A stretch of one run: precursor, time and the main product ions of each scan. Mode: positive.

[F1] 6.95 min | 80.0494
Ion m/z | Relative
53.003 | 28
56.965 | 100
77.009 | 3
80.049 | 17

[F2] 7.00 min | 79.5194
Ion m/z | Relative
53.002 | 18
56.965 | 100
63.998 | 5

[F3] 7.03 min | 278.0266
Ion m/z | Relative
56.965 | 100
73.991 | 13
149.024 | 3
213.984 | 3
231.995 | 68
236.071 | 20
250.006 | 68
255.011 | 13
273.021 | 4

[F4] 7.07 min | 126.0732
Ion m/z | Relative
56.965 | 100
71.952 | 12
84.960 | 92
93.037 | 23
102.970 | 32
120.981 | 20

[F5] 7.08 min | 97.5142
Ion m/z | Relative
55.935 | 20
56.965 | 100
72.937 | 18
90.948 | 9

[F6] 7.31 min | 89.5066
Ion m/z | Relative
55.935 | 46
56.965 | 100
72.937 | 54
87.004 | 7

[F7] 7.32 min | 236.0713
Ion m/z | Relative
56.965 | 100
73.991 | 7
226.947 | 6
231.995 | 37
236.072 | 22

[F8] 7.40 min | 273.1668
Ion m/z | Relative
53.971 | 2
56.965 | 12
60.061 | 2
61.040 | 2
84.960 | 3
125.001 | 2
182.876 | 2
235.828 | 2
273.167 | 100

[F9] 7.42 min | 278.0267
Ion m/z | Relative
56.965 | 100
73.991 | 6
231.995 | 41
236.072 | 15
250.006 | 56
255.011 | 8
273.022 | 4

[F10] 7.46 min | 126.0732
Ion m/z | Relative
56.965 | 100
71.952 | 14
84.960 | 78
93.037 | 12
102.970 | 29
120.981 | 19

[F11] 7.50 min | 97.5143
Ion m/z | Relative
55.935 | 12
56.965 | 100
72.937 | 13
90.948 | 7

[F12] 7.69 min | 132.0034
Ion m/z | Relative
53.003 | 8
55.935 | 23
56.965 | 5
57.935 | 5
59.931 | 6
62.929 | 5
71.929 | 5
72.937 | 36
78.997 | 4
86.096 | 16
88.022 | 9
90.903 | 5
90.948 | 29
97.008 | 100
99.003 | 37
119.062 | 4
122.019 | 57
125.961 | 4

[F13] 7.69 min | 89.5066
Ion m/z | Relative
55.935 | 48
56.965 | 100
72.937 | 40
75.066 | 3

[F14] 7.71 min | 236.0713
Ion m/z | Relative
54.919 | 4
55.935 | 5
56.965 | 100
57.070 | 4
73.991 | 7
101.931 | 4
231.996 | 33
236.072 | 9

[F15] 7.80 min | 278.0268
Ion m/z | Relative
56.965 | 100
73.991 | 10
231.995 | 56
236.071 | 16
250.006 | 52
255.011 | 11
273.022 | 9

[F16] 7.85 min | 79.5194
Ion m/z | Relative
53.003 | 30
55.018 | 4
56.965 | 100
63.998 | 14
66.147 | 3

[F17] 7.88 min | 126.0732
Ion m/z | Relative
56.965 | 100
71.952 | 13
84.960 | 81
93.037 | 10
102.970 | 32
120.981 | 20

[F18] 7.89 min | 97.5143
Ion m/z | Relative
55.935 | 17
56.965 | 100
72.937 | 17
90.948 | 8

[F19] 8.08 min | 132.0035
Ion m/z | Relative
53.003 | 9
55.935 | 24
56.965 | 10
57.935 | 11
59.930 | 7
62.929 | 8
72.937 | 18
78.997 | 8
86.096 | 15
88.022 | 16
90.903 | 7
90.948 | 24
91.054 | 3
97.008 | 100
99.003 | 37
105.070 | 3
108.958 | 12
113.964 | 3
122.019 | 64

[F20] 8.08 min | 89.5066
Ion m/z | Relative
55.935 | 48
56.965 | 100
72.937 | 37

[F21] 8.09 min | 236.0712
Ion m/z | Relative
56.965 | 100
58.918 | 4
68.080 | 4
73.991 | 6
81.044 | 4
231.995 | 38
236.070 | 15

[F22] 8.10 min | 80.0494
Ion m/z | Relative
53.003 | 36
56.965 | 100
63.998 | 7
80.049 | 11

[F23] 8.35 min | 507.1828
Ion m/z | Relative
56.965 | 100
72.937 | 7
139.840 | 3
190.953 | 5
213.969 | 7
264.216 | 3
381.082 | 3
443.140 | 27
444.142 | 4
484.169 | 11
507.179 | 5

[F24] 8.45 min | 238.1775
Ion m/z | Relative
56.965 | 100
73.991 | 9
84.960 | 5
186.773 | 6
196.170 | 10
231.994 | 34
238.178 | 90

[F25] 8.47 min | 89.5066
Ion m/z | Relative
55.935 | 64
56.965 | 100
72.937 | 54
74.985 | 4
84.993 | 4

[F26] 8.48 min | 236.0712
Ion m/z | Relative
56.965 | 100
73.991 | 8
123.854 | 5
180.979 | 5
196.170 | 7
208.151 | 5
231.995 | 32
236.071 | 12

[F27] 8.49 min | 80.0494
Ion m/z | Relative
53.003 | 30
53.039 | 5
55.973 | 5
56.965 | 100
80.049 | 35

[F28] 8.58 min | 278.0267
Ion m/z | Relative
56.965 | 100
73.991 | 10
231.995 | 59
236.071 | 17
237.075 | 8
250.006 | 51
255.012 | 10
273.022 | 8

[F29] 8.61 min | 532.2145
Ion m/z | Relative
56.965 | 100
172.942 | 12
190.953 | 12
195.959 | 12
213.969 | 18
445.156 | 13
486.184 | 6
509.199 | 13
510.202 | 4

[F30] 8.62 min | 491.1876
Ion m/z | Relative
56.965 | 100
172.942 | 13
190.953 | 19
195.959 | 9
213.969 | 9
427.145 | 6
445.158 | 17
486.185 | 11

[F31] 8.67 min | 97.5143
Ion m/z | Relative
55.935 | 18
56.965 | 100
72.937 | 16
90.948 | 10

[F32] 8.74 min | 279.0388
Ion m/z | Relative
56.965 | 100
73.991 | 4
110.069 | 3
149.023 | 7
231.995 | 47
233.000 | 5
250.006 | 56
251.009 | 4
255.011 | 13
279.039 | 52

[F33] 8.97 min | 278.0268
Ion m/z | Relative
56.965 | 100
73.991 | 8
231.995 | 55
236.071 | 14
250.006 | 78
251.009 | 5
255.010 | 13
273.022 | 8

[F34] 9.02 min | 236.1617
Ion m/z | Relative
56.965 | 100
73.991 | 11
101.932 | 3
231.995 | 45
236.162 | 21

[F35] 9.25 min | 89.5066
Ion m/z | Relative
55.935 | 78
56.965 | 100
57.935 | 5
72.937 | 76

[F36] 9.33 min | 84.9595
Ion m/z | Relative
53.003 | 5
56.965 | 100
60.002 | 3
71.952 | 15
84.960 | 16

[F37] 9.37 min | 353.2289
Ion m/z | Relative
62.929 | 5
83.054 | 3
113.903 | 4
184.073 | 17
257.892 | 5
264.271 | 6
353.229 | 100

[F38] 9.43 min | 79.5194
Ion m/z | Relative
51.009 | 4
53.003 | 49
55.018 | 6
56.965 | 100
61.011 | 5
63.998 | 8
68.899 | 5

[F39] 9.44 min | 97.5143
Ion m/z | Relative
55.935 | 15
56.965 | 100
72.937 | 13
90.948 | 9
91.922 | 5

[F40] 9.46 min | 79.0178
Ion m/z | Relative
51.878 | 4
52.269 | 5
53.003 | 13
55.018 | 5
56.965 | 100
57.922 | 4
60.895 | 5
63.962 | 5
63.998 | 10
79.021 | 11

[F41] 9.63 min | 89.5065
Ion m/z | Relative
55.935 | 71
56.965 | 100
57.935 | 6
72.937 | 65
87.004 | 6

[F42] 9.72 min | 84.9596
Ion m/z | Relative
53.003 | 10
56.965 | 100
62.938 | 6
71.952 | 11
84.960 | 35

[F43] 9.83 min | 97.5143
Ion m/z | Relative
55.935 | 18
56.965 | 100
72.937 | 17
90.948 | 8

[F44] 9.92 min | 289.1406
Ion m/z | Relative
53.023 | 7
56.965 | 23
86.096 | 6
90.977 | 9
91.923 | 10
172.953 | 6
289.141 | 100

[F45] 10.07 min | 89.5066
Ion m/z | Relative
55.935 | 97
56.965 | 100
57.935 | 7
62.000 | 5
72.937 | 69

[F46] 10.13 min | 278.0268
Ion m/z | Relative
51.023 | 8
56.965 | 100
73.991 | 9
219.057 | 12
231.995 | 53
232.997 | 7
236.071 | 16
250.006 | 57
250.029 | 4
251.008 | 3
255.011 | 9

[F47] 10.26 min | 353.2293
Ion m/z | Relative
62.929 | 3
64.033 | 3
86.096 | 5
98.984 | 5
134.998 | 3
184.073 | 33
264.225 | 3
264.269 | 7
304.104 | 3
353.230 | 100

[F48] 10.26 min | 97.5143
Ion m/z | Relative
55.935 | 13
56.965 | 100
72.937 | 14
90.948 | 7

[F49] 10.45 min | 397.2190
Ion m/z | Relative
56.965 | 2
63.031 | 2
71.073 | 2
86.097 | 3
98.984 | 4
125.001 | 2
184.074 | 13
257.057 | 2
262.253 | 2
342.863 | 2
397.220 | 100

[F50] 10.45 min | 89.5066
Ion m/z | Relative
55.935 | 99
56.965 | 100
57.935 | 18
62.013 | 4
72.937 | 69

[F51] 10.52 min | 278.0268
Ion m/z | Relative
56.965 | 100
73.991 | 8
213.985 | 4
231.995 | 48
236.071 | 21
250.006 | 57
255.011 | 9
273.022 | 8

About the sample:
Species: Homo sapiens
Instrument: Q Exactive
Material: plasma
Clinical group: first episode psychosis
Title: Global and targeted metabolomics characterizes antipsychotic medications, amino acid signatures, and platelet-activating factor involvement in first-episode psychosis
